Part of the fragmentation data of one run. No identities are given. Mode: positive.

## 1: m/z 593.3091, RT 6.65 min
315.154; 100
301.141; 55
316.159; 17
302.144; 10
312.265; 6
184.065; 5
245.084; 5
303.150; 4
327.071; 3
311.239; 3
194.114; 3
317.116; 3
317.169; 3
104.104; 2
312.197; 2
333.180; 2

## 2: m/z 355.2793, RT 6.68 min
355.276; 100
184.073; 26
95.085; 3
161.098; 3
264.253; 3
327.066; 3
353.347; 3
163.111; 3
300.057; 3
246.114; 3
214.946; 2
197.116; 2
299.175; 2
149.136; 2
265.116; 2

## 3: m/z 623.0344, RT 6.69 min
623.032; 100
540.004; 98
327.076; 78
477.988; 48
558.017; 38
475.988; 21
301.141; 21
393.972; 20
415.963; 18
455.985; 17
184.072; 17
328.077; 17
541.009; 16
413.972; 16
331.954; 13
297.239; 10
149.022; 10
351.962; 10
457.984; 7
478.990; 6
289.945; 6
619.433; 6
395.964; 5
620.447; 5
559.016; 5
391.984; 5
329.962; 5
205.084; 5
373.961; 5
269.937; 5
290.922; 5
248.981; 5
287.946; 5
353.959; 5
291.938; 4
247.931; 4

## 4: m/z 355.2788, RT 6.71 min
355.283; 100
184.073; 20
125.000; 5
327.081; 5
264.269; 5
166.063; 3
229.072; 3
186.124; 3
149.092; 3
133.073; 3
220.145; 3
121.102; 3
196.102; 3
175.985; 2
258.213; 2
214.939; 2
256.289; 2
212.137; 2

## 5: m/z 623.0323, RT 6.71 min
540.004; 100
623.031; 95
327.077; 55
477.990; 46
558.014; 32
184.073; 29
475.992; 26
393.968; 23
455.984; 21
301.140; 21
415.971; 20
413.973; 14
331.951; 13
351.956; 10
541.010; 10
149.023; 9
457.988; 7
328.083; 7
125.991; 6
328.062; 6
478.979; 5
269.930; 5
289.944; 5
559.019; 5
322.268; 5
353.944; 5
416.962; 4
329.956; 4
395.956; 4
476.995; 4
620.449; 4
539.901; 4
354.941; 4
291.942; 4
391.980; 4
309.957; 4

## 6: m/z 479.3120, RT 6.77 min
479.311; 100
310.309; 11
184.072; 9
477.304; 7
95.083; 5
339.291; 5
341.301; 4
271.133; 4
175.149; 3
175.111; 3
313.273; 3
133.096; 3
327.090; 3
104.101; 3
200.153; 3
201.134; 2
421.226; 2
203.176; 2
186.133; 2
143.079; 2
161.144; 2
247.230; 2
337.281; 2
121.102; 2
199.147; 2
350.115; 2
151.964; 2
177.169; 2
310.249; 2
171.108; 2
189.157; 2
321.150; 2
111.045; 2
179.102; 2
295.246; 2
118.025; 2

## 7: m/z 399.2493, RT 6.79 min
199.071; 100
98.979; 73
247.169; 64
339.211; 61
357.228; 40
133.100; 34
184.076; 32
143.010; 25
331.184; 24
340.223; 23
140.995; 22
181.032; 20
248.169; 19
216.981; 19
327.067; 17
175.145; 16
145.102; 16
125.004; 16
163.009; 16
301.139; 16
161.129; 15
363.303; 15
233.065; 15
201.159; 15
313.203; 14
123.058; 13
357.194; 12
203.179; 12
259.091; 12
119.089; 12
311.288; 12
301.278; 12
321.214; 11
138.130; 11
133.974; 11
301.088; 11

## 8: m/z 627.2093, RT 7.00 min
301.140; 100
302.145; 22
349.057; 17
184.073; 10
350.062; 8
624.043; 5
217.031; 4
109.100; 3
303.137; 3
541.997; 2
506.379; 2
623.016; 2
625.399; 2
199.025; 2

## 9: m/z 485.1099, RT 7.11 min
485.112; 100
227.040; 17
225.044; 15
301.056; 15
226.045; 9
299.059; 8
184.074; 6
223.065; 6
228.042; 6
300.057; 5
302.058; 5
224.067; 5
224.041; 3
286.020; 3
483.330; 2
229.025; 2
287.005; 2
285.033; 2
357.066; 2
300.997; 2
169.055; 2
303.055; 2
167.053; 2
190.117; 1
104.108; 1
313.253; 1
303.017; 1
224.999; 1
329.175; 1
169.035; 1
224.974; 1
283.032; 1
341.303; 1
282.045; 1
356.080; 1
283.064; 1

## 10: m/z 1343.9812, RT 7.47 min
463.316; 100
903.648; 32
464.320; 31
904.651; 21
905.650; 6
465.321; 5
481.327; 5

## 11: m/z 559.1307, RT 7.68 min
559.130; 100
357.063; 4
225.049; 4
223.060; 3
301.058; 3
227.041; 3
287.002; 3
299.059; 3
224.067; 2
285.007; 2
300.056; 2
358.067; 2
286.009; 2
226.042; 1
356.069; 1
539.245; 1
355.069; 1
373.096; 1
288.011; 1
303.019; 1
283.032; 1
359.049; 1
228.041; 1
557.210; 1
302.047; 1
289.011; 1
450.220; 1
539.205; 1

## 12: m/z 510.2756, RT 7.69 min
450.217; 100
246.184; 56
422.223; 37
451.220; 31
452.216; 30
432.208; 27
423.228; 13
247.188; 12
424.218; 12
434.202; 10
175.098; 8
433.204; 7
453.222; 6
177.045; 6
361.122; 4
380.142; 4
176.106; 3
179.038; 3
204.057; 3
510.273; 3
379.135; 3
295.200; 2
142.077; 2
205.041; 2
161.099; 2
425.226; 2

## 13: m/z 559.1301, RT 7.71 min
559.132; 100
301.056; 12
223.064; 11
357.072; 10
539.246; 9
184.064; 9
557.258; 8
225.052; 7
226.056; 7
500.191; 7
287.004; 6
299.062; 6
359.252; 6
246.187; 5
557.406; 4
302.062; 4
227.060; 4
224.057; 4
356.087; 4
557.525; 4
175.112; 3
378.288; 3
228.038; 3
359.206; 3
285.998; 3
170.006; 3
521.331; 3
360.026; 3
149.070; 3
271.092; 3
304.023; 3
277.214; 3
341.195; 3
345.217; 3
168.037; 3
227.045; 3

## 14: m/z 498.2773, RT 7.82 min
234.186; 100
184.073; 61
205.039; 36
177.042; 34
181.043; 15
203.172; 14
464.293; 14
217.158; 13
199.147; 13
235.185; 12
177.166; 12
175.149; 12
225.056; 11
245.149; 11
450.220; 11
125.003; 9
208.051; 9
206.052; 9
205.003; 9
222.070; 9
203.140; 9
159.114; 9
189.160; 8
207.105; 8
179.047; 8
201.161; 8
163.075; 8
149.092; 8
291.191; 8
190.131; 8
246.169; 7
184.028; 7
496.328; 7
151.012; 7
169.063; 7
465.290; 7

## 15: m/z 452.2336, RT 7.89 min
248.200; 100
452.232; 50
177.046; 41
176.104; 19
249.203; 17
142.075; 14
205.039; 14
179.042; 12
170.075; 8
177.113; 7
204.055; 5
136.071; 4
207.037; 4
178.050; 4
141.067; 4
176.072; 3
206.041; 3

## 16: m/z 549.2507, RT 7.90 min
549.248; 100
489.224; 11
503.231; 9
521.261; 7
504.250; 4
506.332; 4
505.324; 4
477.265; 3
522.256; 3
184.078; 3
490.214; 3
489.172; 3
475.211; 3
487.256; 3
493.248; 3
477.230; 3
488.216; 3
120.962; 2
547.351; 2
445.304; 2
494.232; 2
269.142; 2
503.147; 2
463.157; 2
160.979; 2
534.242; 2
124.114; 2
208.001; 2
240.161; 2
478.315; 2
505.178; 2
445.230; 2
461.281; 2
461.245; 2
463.211; 2
174.096; 2

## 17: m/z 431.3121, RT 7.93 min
371.252; 100
372.255; 21
371.203; 15
120.077; 13
300.165; 8
119.085; 6
166.063; 5
301.166; 4
147.120; 4
184.073; 4
201.153; 4
329.315; 4
216.068; 4
332.159; 4

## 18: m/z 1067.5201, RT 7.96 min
534.259; 100
533.253; 79
535.265; 34
1067.523; 28
184.073; 13
534.144; 10
536.271; 9
796.583; 6
808.600; 4
783.572; 4
489.263; 4
756.579; 4
838.885; 4
808.552; 3
599.501; 3
533.126; 3
724.443; 3
786.604; 3
146.981; 3
184.021; 3
782.554; 2
625.522; 2
753.588; 2
425.315; 2
537.258; 2
775.518; 2
210.144; 2
834.601; 2
783.514; 2
768.578; 2
518.793; 2
521.261; 2
936.571; 2

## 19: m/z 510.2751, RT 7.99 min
450.217; 100
246.184; 50
452.215; 33
451.221; 31
177.045; 11
247.185; 8
175.099; 8
453.221; 7
205.041; 5
179.042; 3
204.057; 3
142.075; 3
379.131; 3

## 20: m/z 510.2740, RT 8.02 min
450.217; 100
246.183; 51
451.221; 34
452.215; 33
177.046; 14
247.187; 9
176.106; 9
175.098; 7
453.220; 7
380.134; 7
379.134; 6
205.042; 5
204.054; 4
179.041; 4
381.134; 4
142.074; 4
178.049; 2
207.041; 2
206.048; 2
170.071; 2
248.196; 2

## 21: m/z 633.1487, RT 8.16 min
633.149; 100
357.070; 4
225.045; 3
223.065; 3
299.062; 3
301.061; 3
361.033; 2
184.072; 2
356.073; 2
355.073; 2
227.043; 2
300.063; 1
287.009; 1
224.066; 1
264.267; 1
358.072; 1
226.042; 1
285.007; 1
356.019; 1
303.017; 1
302.062; 1
286.007; 1
288.004; 1
167.054; 1
304.010; 1
305.021; 1
431.094; 1
359.015; 1
358.036; 1
374.095; 1
300.026; 1
355.015; 1
432.078; 1
228.043; 1
284.980; 1
373.088; 1

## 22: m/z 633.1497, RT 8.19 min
633.149; 100
357.064; 5
301.063; 4
225.051; 4
299.067; 3
226.043; 3
287.001; 2
358.066; 2
373.090; 2
356.076; 2
184.075; 2
223.058; 2
303.055; 2
302.054; 1
167.053; 1
361.022; 1
227.026; 1
359.017; 1
246.183; 1
367.273; 1
304.020; 1
300.056; 1
285.006; 1
360.036; 1
286.005; 1
356.034; 1
305.011; 1
362.027; 1
224.049; 1
359.065; 1
264.265; 1
413.243; 1
170.089; 1
207.180; 1
252.254; 1
417.201; 1

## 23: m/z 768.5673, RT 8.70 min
184.072; 100
146.981; 28
164.007; 12
185.075; 11
627.527; 10
666.483; 9
542.485; 7
605.548; 6
120.964; 6
768.560; 5
186.075; 5
709.525; 5
726.503; 5
725.521; 5
543.499; 4
628.537; 4
667.488; 4
582.450; 4
624.508; 3
751.514; 3
581.454; 3
587.497; 3
706.451; 3
606.548; 3
726.566; 2
623.495; 2
563.533; 2
711.507; 2
710.532; 2

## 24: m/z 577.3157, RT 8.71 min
535.269; 100
577.316; 76
536.272; 36
537.274; 6
507.274; 3
476.260; 3
463.281; 2

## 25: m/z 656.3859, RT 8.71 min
656.387; 100
450.219; 26
246.185; 17
452.216; 7
451.216; 6
177.047; 5
380.261; 5
234.180; 5
452.341; 4
438.220; 3
381.257; 2
654.361; 2
191.143; 2
453.220; 2
205.042; 2
544.258; 2
142.074; 2
340.223; 2
546.259; 2
247.187; 2
453.355; 1
166.040; 1
176.106; 1
204.065; 1
440.216; 1
468.228; 1
422.220; 1
179.035; 1
545.253; 1
438.159; 1
338.093; 1
219.179; 1
175.099; 1
340.189; 1
451.317; 1
439.222; 1

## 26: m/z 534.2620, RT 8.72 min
534.261; 100
489.265; 50
490.265; 18
475.249; 12
491.276; 5
476.245; 4
490.211; 4
461.237; 3
532.418; 2
489.131; 2
215.101; 1
476.177; 1
462.151; 1
519.235; 1
216.111; 1
492.239; 1
462.225; 1

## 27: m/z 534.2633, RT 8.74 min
534.260; 100
489.264; 42
490.264; 21
475.254; 7
476.239; 5
491.272; 4
448.262; 2
463.276; 2
506.270; 2
215.098; 2
506.234; 2
491.188; 2
462.236; 2
461.238; 2
461.275; 2
453.210; 1
493.288; 1
532.516; 1
475.148; 1
491.137; 1
492.240; 1
477.270; 1
433.236; 1
517.243; 1
489.062; 1
512.512; 1
531.573; 1

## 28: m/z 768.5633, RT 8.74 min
184.072; 100
146.982; 32
164.007; 14
185.075; 12
542.493; 10
666.486; 10
627.534; 9
605.549; 8
582.457; 7
709.516; 6
581.453; 6
725.510; 5
768.562; 5
120.964; 5
186.075; 5
667.488; 4
751.532; 4
628.530; 4
624.508; 4
706.451; 3
726.553; 3
543.496; 3
606.544; 3
726.516; 3
765.469; 3
764.519; 3
765.507; 3
710.526; 2
560.477; 2
583.475; 2
705.455; 2
559.456; 2
330.280; 2
623.503; 2

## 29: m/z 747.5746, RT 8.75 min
184.072; 100
605.548; 28
606.552; 12
185.075; 7
607.558; 3
308.294; 2
265.249; 2

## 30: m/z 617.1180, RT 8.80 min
617.118; 100
399.307; 7
286.001; 5
225.042; 4
299.063; 4
301.055; 4
400.316; 4
302.055; 4
614.289; 3
226.069; 3
300.043; 3
572.225; 3
357.061; 3
399.227; 3
209.018; 2
97.099; 2
401.017; 2
333.134; 2
301.021; 2
557.998; 2

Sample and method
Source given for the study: animalia
MS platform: maXis
Preparation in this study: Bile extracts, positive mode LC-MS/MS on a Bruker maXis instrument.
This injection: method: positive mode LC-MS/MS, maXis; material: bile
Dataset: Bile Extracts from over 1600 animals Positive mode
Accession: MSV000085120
